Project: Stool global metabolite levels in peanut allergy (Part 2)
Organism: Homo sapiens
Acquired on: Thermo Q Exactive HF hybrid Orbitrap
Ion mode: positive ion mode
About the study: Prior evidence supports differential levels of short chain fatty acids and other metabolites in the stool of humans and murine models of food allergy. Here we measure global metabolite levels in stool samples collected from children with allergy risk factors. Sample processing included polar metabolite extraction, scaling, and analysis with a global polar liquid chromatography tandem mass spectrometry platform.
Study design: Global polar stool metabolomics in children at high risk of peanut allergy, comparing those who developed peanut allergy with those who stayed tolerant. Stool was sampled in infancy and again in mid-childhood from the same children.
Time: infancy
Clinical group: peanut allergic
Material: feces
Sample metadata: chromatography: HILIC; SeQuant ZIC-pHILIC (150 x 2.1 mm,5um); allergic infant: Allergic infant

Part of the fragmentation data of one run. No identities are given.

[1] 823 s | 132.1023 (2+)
54.124 <3.2> 60.082 <3.7> 69.071 <3.5> 74.694 <3.5> 77.948 <3.0> 77.953 <3.1> 77.977 <3.7> 81.456 <3.3> 81.481 <3.3> 81.524 <3.4> 85.194 <3.7> 85.199 <4.0> 85.226 <4.4> 86.097 <100.0> 93.618 <3.3> 98.114 <3.6> 98.234 <3.0> 132.102 <5.5>

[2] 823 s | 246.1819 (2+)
55.055 <1.1> 58.066 <4.5> 58.933 <1.1> 72.082 <5.0> 77.935 <1.6> 77.939 <1.0> 77.996 <1.2> 78.038 <0.9> 81.570 <1.0> 84.082 <11.4> 85.248 <1.0> 85.259 <1.0> 85.322 <1.0> 100.040 <1.6> 112.112 <4.8> 129.139 <1.4> 146.165 <6.3> 154.087 <1.2> 172.097 <2.5> 189.123 <1.0> 229.155 <14.8> 246.182 <100.0>

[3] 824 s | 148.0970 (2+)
56.050 <8.3> 67.055 <2.0> 68.050 <8.7> 75.801 <1.9> 75.868 <2.3> 79.149 <2.9> 79.185 <2.3> 79.190 <2.5> 82.066 <3.1> 82.747 <2.1> 84.045 <56.2> 86.061 <7.8> 86.549 <1.9> 94.066 <10.7> 102.056 <19.4> 107.875 <2.2> 112.076 <9.5> 121.782 <2.3> 130.050 <19.1> 130.086 <10.3> 148.097 <100.0> 154.275 <2.9>

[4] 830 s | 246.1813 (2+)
55.055 <1.1> 58.066 <5.8> 69.775 <0.8> 72.082 <5.4> 73.029 <0.8> 84.081 <14.2> 86.509 <0.9> 99.670 <0.8> 100.040 <2.7> 101.024 <1.3> 112.112 <5.9> 121.788 <0.9> 129.138 <1.6> 132.253 <0.8> 146.166 <6.3> 154.086 <1.5> 154.249 <0.9> 172.097 <4.7> 189.123 <2.9> 228.171 <1.3> 229.155 <14.1> 246.181 <100.0>

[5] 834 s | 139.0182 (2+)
56.966 <100.0> 72.708 <27.3> 72.759 <17.9> 75.740 <18.6> 75.765 <20.0> 75.790 <20.0> 75.802 <18.8> 75.861 <19.7> 77.940 <28.6> 79.076 <19.6> 79.125 <20.9> 79.138 <19.3> 79.168 <23.6> 79.226 <23.3> 82.719 <21.9> 82.726 <19.7> 82.756 <18.4> 86.590 <20.6> 90.593 <19.7> 94.950 <21.0> 94.959 <20.5> 96.221 <20.6>

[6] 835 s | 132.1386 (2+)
55.055 <18.1> 60.082 <35.2> 69.070 <1.5> 72.612 <1.5> 72.635 <2.1> 73.066 <13.0> 75.733 <1.5> 75.757 <1.7> 79.059 <1.3> 79.065 <1.2> 79.085 <2.1> 79.089 <1.2> 86.097 <35.2> 86.358 <1.2> 86.410 <1.3> 86.440 <1.8> 90.505 <1.5> 94.864 <1.5> 96.081 <1.5> 104.583 <1.5> 110.021 <1.3> 132.139 <100.0>

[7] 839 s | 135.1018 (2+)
64.410 <16.6> 70.697 <15.8> 72.176 <19.0> 73.066 <100.0> 75.194 <17.5> 75.216 <17.9> 75.279 <14.9> 77.790 <15.3> 78.463 <18.0> 78.526 <22.8> 78.561 <13.9> 78.567 <15.4> 81.991 <21.9> 82.022 <17.7> 82.153 <16.0> 85.808 <17.1> 85.900 <18.2> 89.790 <21.5> 89.830 <15.5> 96.223 <15.8> 103.809 <16.6> 152.751 <14.5>

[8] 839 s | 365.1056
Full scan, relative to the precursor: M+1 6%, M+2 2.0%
365.106 <100.0>

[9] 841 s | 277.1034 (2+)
56.050 <11.8> 70.066 <21.3> 74.061 <4.2> 84.045 <78.2> 102.055 <19.2> 116.071 <3.8> 120.066 <3.9> 130.050 <40.0> 133.098 <3.7> 148.061 <100.0> 168.066 <3.9> 214.071 <8.3> 260.077 <11.3> 277.103 <44.0>

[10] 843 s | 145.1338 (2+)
72.082 <46.4> 85.722 <3.2> 86.061 <10.2> 121.967 <3.6> 128.107 <100.0> 145.134 <27.5>

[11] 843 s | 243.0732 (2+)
55.030 <5.4> 110.035 <22.8> 128.046 <100.0> 197.068 <4.4> 243.072 <11.0>

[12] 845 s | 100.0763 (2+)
55.055 <1.3> 56.050 <13.8> 69.579 <0.9> 69.656 <0.6> 72.081 <1.0> 72.508 <1.1> 72.590 <0.8> 75.615 <0.7> 75.627 <1.0> 77.937 <0.9> 78.950 <0.8> 82.066 <4.5> 82.493 <0.8> 82.649 <0.7> 83.086 <1.3> 86.286 <0.6> 86.314 <0.7> 86.486 <0.6> 96.219 <0.7> 100.076 <100.0> 104.437 <0.7> 107.871 <0.9>

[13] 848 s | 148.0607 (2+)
56.050 <16.4> 67.055 <4.4> 68.050 <18.3> 70.066 <3.0> 75.018 <3.3> 78.392 <4.0> 81.915 <5.2> 82.066 <12.2> 82.460 <3.2> 84.045 <100.0> 85.680 <3.7> 86.061 <21.4> 86.358 <3.2> 94.066 <23.5> 102.055 <27.0> 107.874 <3.4> 112.076 <16.5> 130.050 <31.7> 130.086 <27.3> 148.061 <17.3>

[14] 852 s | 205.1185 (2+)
84.082 <100.0> 130.087 <74.3> 142.087 <7.3> 205.119 <32.6>

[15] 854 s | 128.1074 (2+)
55.055 <6.9> 57.034 <7.1> 71.632 <1.6> 72.082 <13.6> 74.061 <8.8> 77.905 <1.6> 77.966 <1.6> 78.000 <1.5> 78.047 <1.5> 78.052 <1.8> 78.060 <2.0> 78.100 <1.6> 78.119 <1.8> 81.566 <1.6> 82.066 <5.8> 85.182 <1.6> 85.277 <1.8> 86.061 <21.8> 86.354 <1.5> 93.636 <1.5> 96.215 <1.9> 128.107 <100.0>

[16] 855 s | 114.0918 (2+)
54.122 <1.0> 68.050 <1.4> 69.071 <3.8> 72.082 <1.2> 72.686 <1.0> 75.811 <1.2> 79.055 <4.2> 79.119 <1.1> 79.147 <1.0> 79.194 <1.2> 82.612 <1.0> 82.673 <1.0> 82.702 <1.0> 86.061 <1.8> 86.356 <1.1> 86.408 <1.0> 86.420 <1.2> 86.509 <1.0> 86.739 <1.0> 96.081 <4.2> 114.092 <100.0> 121.776 <1.3>

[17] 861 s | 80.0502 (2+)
53.040 <1.5> 80.050 <100.0>

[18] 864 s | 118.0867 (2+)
55.055 <33.1> 56.051 <17.1> 72.082 <100.0> 72.840 <3.0> 75.905 <3.5> 75.910 <3.3> 75.932 <3.2> 79.273 <3.2> 83.050 <8.2> 100.076 <16.8> 101.060 <42.1> 118.087 <11.4>

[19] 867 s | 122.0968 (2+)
79.055 <6.5> 103.055 <4.6> 105.070 <100.0>

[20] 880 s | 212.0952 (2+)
58.066 <5.3> 59.050 <1.1> 70.066 <0.6> 72.082 <4.3> 88.076 <1.3> 90.092 <3.2> 123.011 <3.1> 168.069 <1.3> 212.095 <100.0>

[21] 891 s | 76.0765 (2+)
58.066 <100.0> 76.076 <8.9>

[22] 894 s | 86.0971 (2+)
54.126 <1.3> 64.019 <1.4> 66.589 <1.4> 66.632 <1.9> 69.034 <2.2> 69.071 <9.2> 69.333 <1.3> 69.372 <1.3> 69.378 <1.6> 72.234 <2.1> 72.248 <1.5> 72.297 <1.7> 72.302 <1.5> 75.404 <1.8> 75.411 <1.8> 78.651 <1.8> 78.694 <1.5> 78.701 <1.6> 78.723 <1.6> 82.201 <1.6> 86.097 <100.0> 90.085 <1.4>

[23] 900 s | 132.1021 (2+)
69.071 <4.4> 72.267 <3.1> 75.456 <3.0> 78.777 <3.3> 78.827 <3.6> 82.371 <4.6> 86.097 <100.0> 86.213 <3.1> 94.648 <3.6> 99.971 <3.0> 107.876 <3.1> 132.102 <3.4> 153.690 <3.1> 153.717 <3.4>

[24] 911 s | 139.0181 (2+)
56.966 <100.0> 58.752 <15.8> 68.791 <15.2> 69.779 <14.4> 72.741 <15.8> 72.853 <15.5> 75.872 <21.1> 75.904 <16.6> 75.957 <15.4> 76.054 <13.1> 79.234 <16.4> 79.292 <16.2> 79.320 <19.7> 80.882 <13.5> 82.682 <19.6> 82.882 <14.3> 86.651 <17.4> 121.784 <20.4> 141.737 <15.1> 154.282 <18.2> 154.315 <14.6> 159.059 <15.3>

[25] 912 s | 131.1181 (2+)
72.045 <9.9> 72.082 <59.7> 86.360 <4.3> 114.092 <100.0> 131.118 <22.1>

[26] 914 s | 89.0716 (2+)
72.045 <100.0> 72.081 <12.2> 89.072 <16.9>

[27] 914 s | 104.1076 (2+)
58.066 <4.7> 60.082 <22.8> 69.034 <1.3> 70.693 <0.9> 72.226 <0.7> 72.286 <0.7> 72.364 <0.8> 75.229 <0.7> 75.477 <0.9> 77.939 <1.1> 78.553 <0.8> 78.567 <0.7> 82.339 <1.1> 86.061 <4.0> 86.077 <0.7> 86.098 <1.0> 86.359 <0.9> 87.045 <10.1> 104.107 <100.0> 107.872 <1.0>

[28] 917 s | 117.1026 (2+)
58.066 <4.2> 72.045 <6.7> 100.076 <100.0> 117.103 <4.2>

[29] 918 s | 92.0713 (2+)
56.050 <58.2> 69.624 <4.2> 69.650 <4.1> 69.899 <4.6> 70.688 <6.0> 72.531 <5.5> 72.677 <5.6> 74.061 <95.4> 75.805 <5.6> 75.968 <5.7> 77.814 <4.4> 78.996 <5.8> 79.022 <4.5> 79.240 <5.5> 82.254 <4.3> 82.557 <4.7> 82.567 <4.4> 86.351 <5.4> 86.420 <4.8> 90.391 <5.0> 92.071 <100.0> 107.867 <6.1>

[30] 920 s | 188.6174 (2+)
56.050 <15.3> 58.066 <14.5> 60.082 <15.1> 78.565 <14.3> 84.045 <64.5> 85.048 <14.6> 100.592 <15.1> 101.094 <11.6> 102.056 <45.3> 117.103 <25.8> 118.106 <12.9> 130.050 <19.5> 133.597 <13.0> 134.099 <51.3> 156.609 <39.3> 165.615 <100.0> 179.612 <14.0> 183.150 <22.4> 184.154 <29.1> 188.618 <87.0> 229.175 <22.8> 247.185 <21.8>
